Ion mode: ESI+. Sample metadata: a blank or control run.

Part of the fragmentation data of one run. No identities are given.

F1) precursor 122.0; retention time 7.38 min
Weak (below 10%):
89.9	100.9	109.0	115.0	115.9	122.0	122.1
Medium (10-50%):
90.9	109.9	112.0	118.0
Strong (above 50% of base peak):
99.9	114.0

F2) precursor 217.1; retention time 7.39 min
Weak (below 10%):
105.0	107.0	119.1	134.1	134.3	134.9	135.9	152.9	153.9	169.9	170.0	174.5	175.0	175.9	176.1	177.0	177.0	177.9	180.0	182.1	189.1	193.0	194.9	198.6	198.9
Medium (10-50%):
133.9	151.9
Strong (above 50% of base peak):
217.1

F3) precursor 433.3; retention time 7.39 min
Weak (below 10%):
125.0	167.0	170.9	196.9	197.9	254.0	254.0	257.0	274.0	293.2	405.3	427.3	430.3
Medium (10-50%):
184.1	214.9	238.0	240.0	262.3	265.3	424.3	424.6	424.8	426.3	433.3
Strong (above 50% of base peak):
256.0	264.3	425.3	425.8

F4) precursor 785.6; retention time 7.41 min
Medium (10-50%):
785.6
Strong (above 50% of base peak):
184.1

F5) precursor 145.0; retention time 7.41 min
Weak (below 10%):
135.0
Medium (10-50%):
132.0	145.0
Strong (above 50% of base peak):
122.0

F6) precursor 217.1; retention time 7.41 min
Weak (below 10%):
81.1	134.9	149.1	166.0	171.0	176.9	186.1	193.0	194.0	194.9
Medium (10-50%):
133.9	151.9	175.0
Strong (above 50% of base peak):
217.1

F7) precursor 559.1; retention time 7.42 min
Weak (below 10%):
212.1	260.2	302.8	353.8	358.1	372.1	374.4	419.8	424.3	424.8	425.9	426.3	427.3	427.8	432.8	467.4	479.8	519.8
Medium (10-50%):
184.1	256.0	373.1	425.3	433.3	433.8	434.8	435.3
Strong (above 50% of base peak):
434.3	559.1

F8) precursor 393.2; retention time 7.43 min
Weak (below 10%):
158.9	161.0	184.1	199.0	209.0	211.0	243.1	290.6	305.1	307.1	328.9	330.2	370.2
Medium (10-50%):
184.1	189.0	309.2	311.2	312.2	325.2	327.2	331.2	348.2	352.2	365.2	367.2	370.2
Strong (above 50% of base peak):
329.2	347.2

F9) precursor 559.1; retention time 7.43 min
Weak (below 10%):
91.1	137.1	184.1	196.9	209.0	223.1	225.1	227.0	264.3	285.0	293.5	346.7	357.1	371.1	374.1	424.3	424.8	425.8	425.8	433.8	435.3	559.4
Medium (10-50%):
373.1	425.3	433.3	434.3	434.8
Strong (above 50% of base peak):
559.1

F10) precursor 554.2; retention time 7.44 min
Weak (below 10%):
111.1	286.0	301.1	427.3
Medium (10-50%):
184.1	207.0	209.0	225.0	257.2	265.0	267.0	281.0	285.0	297.1	299.1	300.1	356.1	357.1	359.1	372.1	373.1	417.8	426.3	427.8	434.3
Strong (above 50% of base peak):
223.1	355.1	371.1

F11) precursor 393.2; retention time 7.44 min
Weak (below 10%):
173.0	233.5	277.1	308.1	310.2	360.2	372.2
Medium (10-50%):
157.0	181.1	184.1	262.3	264.3	307.1	309.2	311.2	325.1	327.2	328.2	330.2	331.2	348.2	352.2	365.2	367.2	370.2	371.2
Strong (above 50% of base peak):
329.2	347.2

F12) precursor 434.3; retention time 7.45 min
Weak (below 10%):
86.1	95.1	125.0	178.9	196.9	214.9	239.0	240.0	260.1	262.3	308.1	329.2	365.2	370.2	414.3	426.3	427.3	434.4
Medium (10-50%):
184.1	238.0	256.0	264.3	265.3	424.3	424.8	425.8
Strong (above 50% of base peak):
425.3	434.3

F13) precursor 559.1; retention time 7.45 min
Weak (below 10%):
86.1	170.9	223.1	227.0	241.6	280.8	367.5	374.1	408.8	417.2	433.8	479.0	482.4	501.3
Medium (10-50%):
120.1	184.1	256.0	264.3	303.1	403.1	424.3	425.3	425.8	433.3	434.8	435.3
Strong (above 50% of base peak):
434.3	559.1

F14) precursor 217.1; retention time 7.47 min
Weak (below 10%):
92.9	107.1	109.0	114.0	134.9	135.9	147.6	153.9	155.0	161.1	167.0	169.9	175.0	176.0	177.0	193.0	193.9	198.1	209.9	217.0	217.1
Medium (10-50%):
133.9	151.9
Strong (above 50% of base peak):
217.1

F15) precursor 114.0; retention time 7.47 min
Weak (below 10%):
90.0	109.0	114.1
Medium (10-50%):
90.9	100.9
Strong (above 50% of base peak):
114.0

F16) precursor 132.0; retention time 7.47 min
Weak (below 10%):
115.0	117.0	117.9	118.9	126.9
Medium (10-50%):
90.9	99.0	99.5	100.9	108.9	114.0	122.0
Strong (above 50% of base peak):
131.9

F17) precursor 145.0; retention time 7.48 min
Weak (below 10%):
124.0	134.0
Medium (10-50%):
132.0
Strong (above 50% of base peak):
122.0	145.0

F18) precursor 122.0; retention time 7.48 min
Weak (below 10%):
100.9	109.0	118.0
Medium (10-50%):
90.9	112.0	115.9	122.0
Strong (above 50% of base peak):
99.9	114.0

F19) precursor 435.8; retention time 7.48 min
Weak (below 10%):
125.0	185.1	196.9	214.9	257.0	262.2	302.2	426.8	433.3
Medium (10-50%):
184.1	238.0	256.0	264.3	424.3	424.8	425.8	426.3	433.8	435.8
Strong (above 50% of base peak):
425.3	434.3

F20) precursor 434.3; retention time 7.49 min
Weak (below 10%):
86.1	121.1	214.9	238.0	254.0	257.0	265.3	423.3	423.8
Medium (10-50%):
184.1	256.0	264.3	424.3	424.8	425.8	426.3
Strong (above 50% of base peak):
425.3	434.3

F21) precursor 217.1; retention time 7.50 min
Weak (below 10%):
135.9	155.0	161.0	178.9	185.0	193.0	215.0	215.6	217.1
Medium (10-50%):
133.9	151.9	175.0
Strong (above 50% of base peak):
217.1

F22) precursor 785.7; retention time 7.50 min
Weak (below 10%):
125.0	185.1
Medium (10-50%):
785.7
Strong (above 50% of base peak):
184.1

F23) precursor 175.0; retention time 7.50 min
Weak (below 10%):
110.9	114.9	133.0	134.0	135.9	142.0	143.9	149.9	159.0	162.5	167.9	175.0	175.1	175.1	175.2
Medium (10-50%):
92.9	150.9	151.9
Strong (above 50% of base peak):
133.9

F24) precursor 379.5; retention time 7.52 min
Weak (below 10%):
74.9	102.9	121.1	165.0	243.9	328.0	336.0	337.2	346.0	353.9	371.3	375.8	378.0
Medium (10-50%):
134.0	152.0	178.0	231.9	296.0	315.0	337.0	338.5	347.0	357.0	357.5	359.0	367.0	377.0
Strong (above 50% of base peak):
116.0

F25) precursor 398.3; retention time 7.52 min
Weak (below 10%):
228.9	244.9	247.9	264.3	286.0	290.9	316.0	348.0	356.0	359.0	374.0
Medium (10-50%):
184.1	187.0	243.9	336.0	346.0	347.0	357.0	357.5	358.0	367.5	368.0	377.5	378.0
Strong (above 50% of base peak):
116.0	134.0	367.0	377.0

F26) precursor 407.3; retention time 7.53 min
Weak (below 10%):
125.0	243.9	349.3
Medium (10-50%):
185.1	265.3	398.3
Strong (above 50% of base peak):
184.1	264.3

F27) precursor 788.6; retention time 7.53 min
Weak (below 10%):
125.0	785.7
Medium (10-50%):
788.6
Strong (above 50% of base peak):
184.1

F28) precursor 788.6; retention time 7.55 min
Weak (below 10%):
785.6	786.7
Medium (10-50%):
788.6
Strong (above 50% of base peak):
184.1

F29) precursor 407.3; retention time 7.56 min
Weak (below 10%):
82.1	86.1	185.0	266.3	399.3
Medium (10-50%):
264.3	265.3
Strong (above 50% of base peak):
184.1

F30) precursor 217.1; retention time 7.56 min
Weak (below 10%):
97.1	131.0	133.0	159.1	170.0	170.9	173.0	176.1	177.0
Medium (10-50%):
133.9	135.9	146.0	151.9
Strong (above 50% of base peak):
217.1

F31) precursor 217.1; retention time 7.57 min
Weak (below 10%):
92.9	114.1	132.0	135.9	147.1	151.9	165.0	167.0	171.0	174.9	175.0	177.0	184.4	189.9	197.9	217.1	217.2	217.2
Medium (10-50%):
133.9
Strong (above 50% of base peak):
217.1

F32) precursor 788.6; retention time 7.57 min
Weak (below 10%):
185.1	785.7	786.7
Medium (10-50%):
788.6
Strong (above 50% of base peak):
184.1

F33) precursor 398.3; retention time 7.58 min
Weak (below 10%):
114.0	229.9	247.9	264.3	296.0	336.0	337.0	346.0	349.0	356.0	359.0	378.5	379.0	394.0
Medium (10-50%):
134.0	184.1	326.0	347.0	358.0	366.0	367.5	368.0	377.5	378.0
Strong (above 50% of base peak):
116.0	357.0	367.0	377.0

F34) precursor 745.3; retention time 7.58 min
Weak (below 10%):
170.9	293.2	420.7	669.1
Medium (10-50%):
168.5	184.1	221.6	238.0	256.0	264.3	303.2	362.1	419.3	424.3	425.3	425.8	433.8	434.8	434.8	435.3	435.8	558.0	575.9	605.5	606.5	622.0	714.3
Strong (above 50% of base peak):
434.3

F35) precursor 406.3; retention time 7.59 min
Weak (below 10%):
86.1	93.1	99.0	99.0	104.1	125.0	162.0	186.1	243.0	269.1	275.3	307.2	314.2	336.8	343.2	345.1	349.8	357.0	364.6	383.0	404.2	406.3
Medium (10-50%):
262.3	265.3	398.3	398.8
Strong (above 50% of base peak):
184.1	264.3

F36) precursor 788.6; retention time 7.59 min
Weak (below 10%):
785.7	786.7
Medium (10-50%):
788.6
Strong (above 50% of base peak):
184.1

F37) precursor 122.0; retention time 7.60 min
Weak (below 10%):
89.0	109.9	112.0	115.9	122.0
Medium (10-50%):
90.9	99.9	100.9	122.0
Strong (above 50% of base peak):
114.0

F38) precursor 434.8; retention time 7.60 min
Weak (below 10%):
83.1	86.1	125.0	196.9	214.9	254.0	427.8
Medium (10-50%):
184.1	238.0	256.0	264.3	424.3	424.8	425.8	426.3	433.3
Strong (above 50% of base peak):
425.3	434.8

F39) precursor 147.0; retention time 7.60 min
Weak (below 10%):
125.0	147.1
Medium (10-50%):
134.0	147.0
Strong (above 50% of base peak):
124.0

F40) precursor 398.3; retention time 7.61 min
Weak (below 10%):
246.9	317.0	334.0	346.0	348.0	358.0	368.0	369.0
Medium (10-50%):
74.9	114.0	118.0	134.0	184.1	227.9	245.9	247.9	264.3	326.0	332.9	337.0	357.5	366.0	378.0	396.0
Strong (above 50% of base peak):
116.0	357.0	367.0	377.0

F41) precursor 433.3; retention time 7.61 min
Weak (below 10%):
81.1	86.1	196.9	206.9	214.9	238.0	254.0	257.0	262.3	265.3	293.2	423.3	425.5
Medium (10-50%):
184.1	256.0	264.3	424.3	424.8	426.3	433.3
Strong (above 50% of base peak):
425.3	425.8

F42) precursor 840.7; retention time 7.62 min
Weak (below 10%):
85.1	274.2	283.0	302.9	427.4	434.3	481.7	484.8	527.6	582.1	614.9	629.4	711.9	726.7	763.7	787.7	800.6	805.5	806.7	815.1	836.7	837.7	840.7
Medium (10-50%):
362.0	516.8	838.6	840.6
Strong (above 50% of base peak):
184.1

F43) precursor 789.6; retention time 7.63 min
Weak (below 10%):
125.0	185.1	785.7	787.7
Medium (10-50%):
789.6
Strong (above 50% of base peak):
184.1

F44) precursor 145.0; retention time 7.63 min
Weak (below 10%):
124.0
Medium (10-50%):
132.0	145.0
Strong (above 50% of base peak):
122.0

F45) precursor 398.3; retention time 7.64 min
Weak (below 10%):
74.9	271.9	317.0	332.9	336.5	376.0	378.5	388.5
Medium (10-50%):
184.1	228.9	247.9	262.2	264.3	311.9	336.0	347.0	356.0	358.0	367.5	368.0	377.5	378.0	398.0
Strong (above 50% of base peak):
116.0	134.0	357.0	367.0	377.0

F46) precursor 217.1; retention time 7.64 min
Weak (below 10%):
94.9	106.1	134.9	135.9	135.9	143.0	170.0	175.0	187.1	194.0	194.1	217.2
Medium (10-50%):
133.9	151.9
Strong (above 50% of base peak):
217.1

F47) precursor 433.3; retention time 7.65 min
Weak (below 10%):
86.1	125.0	135.1	166.1	178.9	239.0	262.3	266.3	293.2	315.2	335.2	361.2	414.3	423.3	424.3
Medium (10-50%):
184.1	196.9	214.9	238.0	274.0	424.3	424.8	425.8	426.3	433.3
Strong (above 50% of base peak):
256.0	264.3	425.3

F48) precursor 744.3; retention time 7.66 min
Weak (below 10%):
198.2	222.0	256.0	265.3	274.0	319.6	335.2	390.2	433.3	435.8	524.8	542.3	547.8	599.3	602.0	605.6	610.6	675.2	706.8	721.4
Medium (10-50%):
184.1	425.3	425.8	434.8	435.3	438.3	622.0
Strong (above 50% of base peak):
434.3

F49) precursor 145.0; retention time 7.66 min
Medium (10-50%):
132.0	145.0
Strong (above 50% of base peak):
122.0

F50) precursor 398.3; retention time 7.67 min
Weak (below 10%):
132.0	208.9	212.9	227.9	262.2	271.9	332.0
Medium (10-50%):
114.0	152.0	184.1	229.9	247.9	264.3	269.9	326.0	337.0	347.0	357.5	358.0	366.0	367.5	368.0	378.0
Strong (above 50% of base peak):
116.0	134.0	357.0	367.0	377.0

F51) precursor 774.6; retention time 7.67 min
Weak (below 10%):
86.1	256.0	633.6	634.6
Medium (10-50%):
774.6
Strong (above 50% of base peak):
184.1
